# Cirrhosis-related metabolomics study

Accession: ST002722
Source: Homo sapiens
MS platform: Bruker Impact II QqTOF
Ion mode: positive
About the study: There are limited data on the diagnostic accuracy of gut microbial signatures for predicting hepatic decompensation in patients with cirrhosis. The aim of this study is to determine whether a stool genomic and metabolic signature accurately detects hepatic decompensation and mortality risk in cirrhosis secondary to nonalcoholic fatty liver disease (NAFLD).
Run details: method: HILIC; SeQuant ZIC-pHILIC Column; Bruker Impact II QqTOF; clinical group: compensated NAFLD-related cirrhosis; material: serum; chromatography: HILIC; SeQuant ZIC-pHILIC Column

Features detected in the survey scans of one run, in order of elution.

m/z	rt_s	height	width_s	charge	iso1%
777.704	318	1.6e3	30	-	-
683.257	318	1.5e3	18	-	-
736.348	318	1.5e3	50	3	81
809.963	318	1.4e3	35	-	-
787.214	318	1.4e3	50	-	-
779.876	318	1.2e3	32	-	-
581.240	321	2.3e3	44	-	-
868.599	321	1.7e3	30	-	-
760.697	321	1.6e3	38	3	74
582.245	321	1.6e3	47	-	-
704.663	321	1.6e3	24	-	-
833.376	321	1.5e3	35	-	-
755.693	321	1.5e3	30	-	-
882.812	321	1.5e3	41	-	-
734.011	321	1.5e3	56	-	-
848.182	321	1.4e3	38	-	-
885.610	321	1.4e3	35	-	-
714.661	321	1.4e3	44	-	-
699.491	321	1.4e3	38	-	-
897.223	321	1.4e3	27	-	-
836.379	321	1.3e3	35	-	-
726.509	321	1.3e3	41	-	-
690.479	321	1.2e3	30	-	-
711.833	321	1.2e3	50	-	-
771.733	321	1.2e3	24	-	-
754.525	321	1.2e3	27	-	-
810.165	321	1.2e3	35	-	-
702.159	321	1.2e3	27	3	155
826.775	321	1.1e3	15	-	-
821.570	324	2.3e3	41	-	-
839.178	324	2.0e3	27	-	-
302.102	324	1.8e3	24	-	-
812.560	324	1.8e3	38	-	-
879.804	324	1.8e3	38	-	-
774.743	324	1.6e3	35	-	-
882.610	324	1.6e3	38	-	-
729.009	324	1.6e3	44	2	83
772.705	324	1.5e3	44	3	98
794.718	324	1.5e3	27	-	-
830.572	324	1.5e3	35	-	-
838.785	324	1.5e3	41	-	-
973.676	324	1.5e3	21	-	-
836.177	324	1.4e3	41	-	-
748.183	324	1.4e3	32	2	74
746.021	324	1.3e3	50	3	108
818.965	324	1.3e3	27	-	-
844.788	324	1.3e3	32	-	-
762.863	324	1.3e3	47	3	125
871.599	324	1.3e3	30	-	-
707.162	324	1.3e3	47	-	-
801.363	324	1.3e3	18	-	-
789.352	324	1.3e3	59	-	-
920.639	324	1.3e3	41	-	-
731.012	324	1.3e3	56	3	105
802.223	324	1.3e3	30	3	94
920.842	324	1.2e3	18	-	-
744.016	324	1.2e3	33	-	-
714.165	324	1.2e3	50	3	133
771.929	324	1.2e3	32	-	-
748.847	324	1.2e3	24	-	-
750.692	324	1.2e3	47	3	133
847.392	324	1.2e3	38	-	-
883.010	324	1.2e3	30	-	-
743.185	324	1.2e3	21	3	145
770.036	324	1.1e3	18	3	121
228.195	324	1.1e3	62	-	-
799.388	324	1.1e3	24	3	127
774.874	324	1.1e3	24	3	129
697.487	324	1.1e3	50	-	-
731.839	324	1.1e3	47	-	-
813.157	324	1.0e3	50	-	-
929.644	324	1.0e3	24	-	-
914.634	324	9.7e2	21	-	-
765.863	324	9.4e2	24	-	-
789.548	327	2.4e3	47	2	54
731.507	327	2.1e3	41	-	-
814.463	327	2.0e3	15	-	-
711.994	327	2.0e3	21	-	-
879.609	327	1.9e3	27	-	-
768.032	327	1.8e3	30	2	81
830.176	327	1.8e3	38	-	-
827.376	327	1.7e3	38	-	-
750.526	327	1.7e3	44	3	80
753.357	327	1.6e3	30	-	-
741.017	327	1.6e3	21	3	91
775.038	327	1.6e3	15	3	89
841.987	327	1.6e3	24	-	-
827.574	327	1.5e3	44	-	-
719.169	327	1.5e3	56	-	-
847.785	327	1.5e3	38	-	-
809.754	327	1.5e3	24	-	-
733.846	327	1.4e3	50	3	83
770.205	327	1.4e3	47	3	129
726.341	327	1.4e3	53	3	109
716.999	327	1.4e3	44	-	-
868.202	327	1.4e3	27	-	-
753.192	327	1.4e3	47	3	108
819.067	327	1.3e3	24	2	90
874.205	327	1.3e3	30	-	-
748.367	327	1.3e3	18	-	-
906.431	327	1.3e3	18	-	-
779.541	327	1.3e3	18	2	135
909.623	327	1.3e3	21	-	-
766.129	327	1.3e3	21	-	-
743.352	327	1.3e3	41	2	118
804.724	327	1.2e3	21	-	-
724.171	327	1.2e3	41	3	93
799.887	327	1.2e3	15	-	-
864.604	327	1.2e3	30	-	-
883.204	327	1.2e3	15	-	-
801.728	327	1.2e3	38	3	93
796.549	327	1.2e3	27	3	102
867.605	327	1.2e3	35	-	-
765.198	327	1.1e3	62	2	140
912.628	327	1.1e3	21	-	-
861.598	327	1.1e3	27	-	-
792.050	327	1.1e3	44	3	128
859.796	327	1.1e3	32	-	-
827.773	327	1.0e3	21	-	-
760.529	329	2.4e3	35	2	52
804.555	329	2.4e3	41	-	-
850.790	329	2.3e3	30	-	-
856.592	329	2.3e3	32	-	-
838.582	329	2.2e3	38	1	65
726.500	329	2.1e3	18	-	-
800.560	329	2.1e3	32	-	-
799.555	329	2.1e3	32	2	71
755.527	329	2.1e3	30	3	68
859.594	329	2.1e3	32	-	-
724.005	329	2.0e3	30	2	57
721.505	329	2.0e3	53	3	67
841.585	329	2.0e3	32	-	-
736.179	329	1.9e3	32	-	-
772.537	329	1.8e3	44	3	78
897.621	329	1.8e3	27	-	-
736.014	329	1.8e3	33	-	-
798.558	329	1.8e3	21	-	-
809.391	329	1.8e3	18	-	-
738.514	329	1.8e3	47	3	72
859.395	329	1.8e3	30	-	-
826.977	329	1.7e3	30	-	-
888.616	329	1.7e3	35	-	-
871.200	329	1.7e3	32	-	-
719.336	329	1.7e3	32	-	-
865.000	329	1.7e3	27	-	-
894.616	329	1.6e3	27	-	-
856.395	329	1.6e3	44	-	-
853.988	329	1.6e3	18	-	-
792.218	329	1.6e3	41	3	149
862.396	329	1.6e3	41	-	-
738.352	329	1.6e3	32	3	81
823.575	329	1.6e3	24	-	-
756.025	329	1.6e3	24	-	-
880.006	329	1.6e3	18	-	-
826.575	329	1.6e3	21	-	-
877.202	329	1.6e3	15	-	-
733.677	329	1.5e3	41	2	77
871.004	329	1.5e3	38	-	-
909.227	329	1.5e3	12	-	-
763.364	329	1.5e3	18	-	-
810.599	329	1.5e3	18	-	-
757.862	329	1.5e3	44	3	109
812.963	329	1.5e3	30	-	-
797.055	329	1.5e3	38	-	-
741.513	329	1.5e3	35	-	-
847.986	329	1.5e3	53	-	-
780.375	329	1.4e3	27	-	-
758.027	329	1.4e3	32	3	103
815.767	329	1.4e3	44	-	-
728.836	329	1.4e3	41	-	-
841.783	329	1.4e3	35	-	-
746.190	329	1.4e3	30	-	-
760.362	329	1.4e3	35	2	95
784.877	329	1.4e3	35	-	-
876.609	329	1.4e3	35	-	-
787.379	329	1.4e3	47	3	88
777.373	329	1.4e3	18	2	116
811.564	329	1.4e3	32	2	101
888.419	329	1.4e3	33	-	-
850.987	329	1.4e3	35	-	-
908.630	329	1.3e3	15	-	-
816.565	329	1.3e3	41	-	-
900.622	329	1.3e3	35	-	-
845.580	329	1.3e3	30	-	-
856.192	329	1.3e3	15	-	-
830.375	329	1.3e3	41	-	-
870.602	329	1.3e3	38	-	-
807.160	329	1.3e3	35	-	-
785.045	329	1.3e3	30	-	-
853.394	329	1.3e3	38	-	-
856.794	329	1.3e3	47	-	-
876.803	329	1.3e3	18	-	-
888.815	329	1.3e3	50	-	-
782.377	329	1.3e3	47	3	114
767.536	329	1.3e3	47	3	132
856.993	329	1.2e3	15	-	-
894.424	329	1.2e3	32	-	-
868.001	329	1.2e3	24	-	-
806.893	329	1.2e3	27	-	-
794.886	329	1.2e3	30	-	-
804.158	329	1.2e3	53	-	-
903.628	329	1.2e3	32	-	-
915.032	329	1.2e3	18	-	-
815.959	329	1.1e3	12	-	-
885.415	329	1.1e3	38	-	-
891.817	329	1.1e3	24	-	-
870.802	329	1.1e3	32	-	-
726.835	329	1.1e3	24	-	-
811.726	329	1.1e3	21	3	130
941.647	329	1.1e3	24	-	-
809.225	329	1.0e3	27	3	223
810.562	329	1.0e3	30	-	-
862.596	332	2.1e3	27	-	-
891.617	332	2.1e3	32	-	-
833.577	332	2.1e3	38	-	-
853.592	332	2.0e3	32	-	-
801.557	332	2.0e3	32	2	56
787.546	332	1.9e3	21	-	-
862.197	332	1.9e3	30	-	-
865.600	332	1.6e3	35	-	-
891.420	332	1.6e3	21	-	-
836.578	332	1.5e3	50	-	-
789.716	332	1.5e3	38	3	88
877.601	332	1.4e3	27	-	-
780.208	332	1.4e3	32	-	-
874.006	332	1.4e3	24	-	-
823.976	332	1.3e3	24	-	-
778.039	332	1.3e3	38	-	-
865.404	332	1.3e3	35	-	-
921.036	332	1.2e3	15	-	-
832.777	332	1.2e3	30	-	-
894.214	332	1.2e3	18	-	-
877.009	332	1.2e3	30	-	-
766.030	332	1.2e3	32	-	-
865.799	332	1.1e3	30	-	-
976.671	338	2.3e3	15	-	-
496.504	338	1.3e3	29	-	-
560.336	341	2.2e3	26	1	33
570.356	341	1.2e3	78	-	-
184.073	341	9.6e2	26	-	-
478.294	344	2.1e3	29	-	-
562.350	344	1.7e3	35	-	-
464.315	344	1.4e3	18	-	-
584.337	344	8.5e2	53	-	-
538.350	344	7.2e2	18	-	-
534.322	344	7.0e2	21	-	-
602.340	344	5.8e2	26	-	-
958.614	347	2.1e3	59	1	80
440.314	347	1.0e3	42	-	-
509.345	347	1.0e3	84	-	-
982.606	347	8.2e2	64	-	-
540.366	347	7.6e2	29	-	-
500.277	347	4.9e2	53	-	-
788.610	347	4.1e2	29	-	-
904.568	350	1.1e3	53	-	-
980.595	350	7.9e2	32	-	-
125.071	350	7.0e2	77	-	-
492.307	350	6.0e2	15	-	-
978.584	350	5.7e2	15	-	-
167.056	353	1.0e3	12	-	-
104.107	353	9.2e2	47	-	-
79.076	353	8.8e2	75	-	-
477.281	353	8.7e2	77	-	-
496.149	353	6.9e2	29	-	-
690.561	353	6.0e2	38	-	-
173.021	353	4.9e2	29	-	-
847.505	353	4.4e2	17	-	-
542.321	353	3.9e2	18	-	-
646.417	356	1.9e3	18	-	-
550.387	356	1.8e3	59	1	27
481.351	356	1.5e3	80	-	-
960.631	356	1.5e3	42	1	69
586.356	356	1.3e3	21	-	-
461.269	356	1.1e3	81	-	-
478.329	356	1.1e3	53	-	-
191.165	356	6.7e2	78	-	-
569.345	356	5.7e2	32	-	-
84.081	356	5.3e2	41	-	-
456.308	359	1.8e3	83	-	-
554.395	359	1.4e3	78	-	-
979.677	359	9.7e2	33	-	-
982.620	359	9.6e2	83	-	-
699.439	359	9.2e2	15	-	-
905.571	359	8.8e2	50	-	-
644.392	359	7.5e2	26	-	-
440.281	359	6.5e2	45	-	-
845.502	359	6.0e2	26	-	-
984.624	359	5.7e2	20	-	-
419.256	362	2.2e3	86	-	-
527.381	362	1.9e3	89	-	-
220.117	362	1.8e3	14	-	-
421.272	362	1.0e3	78	-	-
957.605	362	9.9e2	56	-	-
426.262	362	8.9e2	78	-	-
409.237	362	7.7e2	35	-	-
538.388	362	7.3e2	99	-	-
549.373	362	7.0e2	64	-	-
892.565	362	6.1e2	14	-	-
609.398	362	5.5e2	64	-	-
394.244	365	1.9e3	86	-	-
313.274	365	1.5e3	86	-	-
496.190	365	9.3e2	20	-	-
601.336	365	9.2e2	47	-	-
685.429	365	7.8e2	26	-	-
583.325	365	6.4e2	42	-	-
433.238	365	5.9e2	29	-	-
784.585	368	1.5e3	96	-	-
498.298	368	4.4e2	20	-	-
481.348	370	1.8e3	73	-	-
132.066	370	1.5e3	17	-	-
524.297	370	6.9e2	20	-	-
155.010	370	6.2e2	28	-	-
439.287	373	1.1e3	72	-	-
114.056	373	1.1e3	20	-	-
103.112	373	1.1e3	41	-	-
391.225	373	8.1e2	59	-	-
90.055	373	8.0e2	17	-	-
496.116	373	6.6e2	26	-	-
495.283	373	4.9e2	29	-	-
563.355	376	5.1e2	41	-	-
453.282	379	1.9e3	86	-	-
412.255	379	1.6e3	83	-	-
956.601	379	1.5e3	46	-	-
337.274	379	1.0e3	90	-	-
869.494	379	6.1e2	50	-	-
365.208	379	4.7e2	33	-	-
151.061	382	1.7e3	12	-	-
121.123	382	1.1e3	61	-	-
496.494	382	7.1e2	46	-	-
215.127	382	6.7e2	56	-	-
395.248	382	5.8e2	24	-	-
151.096	382	5.7e2	39	-	-
457.313	384	6.8e2	47	-	-
806.568	384	6.3e2	32	-	-
315.229	384	5.0e2	21	-	-
197.118	387	8.4e2	69	-	-
155.974	387	5.8e2	48	-	-
502.295	387	4.3e2	15	-	-
798.566	387	3.7e2	19	-	-
439.280	389	1.1e3	72	-	-
194.118	389	6.8e2	19	-	-
460.254	389	6.6e2	99	-	-
484.328	389	5.9e2	45	-	-
522.292	389	4.7e2	21	-	-
551.393	389	4.3e2	21	-	-
516.830	392	1.3e3	14	2	56
418.246	392	9.6e2	81	-	-
484.335	392	8.6e2	36	-	-
955.595	392	8.0e2	37	-	-
157.086	392	7.6e2	24	-	-
420.261	392	6.8e2	78	-	-
175.096	392	6.8e2	39	-	-
908.578	392	6.3e2	15	-	-
960.624	395	1.2e3	22	-	-
512.358	395	1.1e3	45	-	-
409.236	395	9.6e2	117	-	-
589.302	395	7.5e2	55	-	-
195.120	395	5.5e2	15	-	-
496.216	397	1.2e3	19	-	-
702.568	397	8.1e2	19	-	-
632.365	397	7.2e2	34	-	-
509.823	397	7.0e2	34	-	-
433.236	397	7.0e2	77	-	-
729.589	397	5.3e2	60	-	-
301.118	397	4.8e2	27	-	-
571.858	397	4.8e2	11	-	-
572.363	400	1.6e3	27	2	62
958.618	400	1.1e3	46	-	-
296.117	400	1.0e3	33	-	-
441.243	400	8.0e2	86	-	-
521.296	400	6.1e2	16	-	-
586.863	400	5.9e2	33	-	-
495.284	400	5.8e2	16	-	-
173.021	400	4.4e2	35	-	-
240.102	403	8.3e2	11	-	-
627.393	403	6.5e2	17	-	-
496.505	403	5.7e2	28	-	-
626.353	406	1.7e3	16	1	47
963.649	406	8.7e2	24	-	-
571.359	406	7.8e2	73	-	-
691.945	406	7.1e2	19	2	86
680.478	406	6.1e2	38	-	-
496.628	406	4.8e2	17	-	-
511.395	409	1.2e3	29	-	-
620.890	409	1.1e3	24	2	60
565.355	409	1.0e3	30	2	74
144.066	409	8.4e2	24	-	-
131.118	409	7.1e2	57	-	-
629.399	409	6.3e2	21	-	-
484.368	411	1.2e3	86	-	-
627.896	411	1.2e3	27	1	36
586.359	411	8.4e2	38	-	-
162.076	411	7.4e2	27	-	-
641.896	411	6.7e2	16	-	-
683.936	411	6.3e2	24	-	-
626.889	411	5.9e2	24	-	-
743.437	411	5.4e2	21	-	-
152.071	411	4.7e2	24	-	-
478.295	413	9.4e2	16	-	-
461.265	413	8.1e2	71	-	-
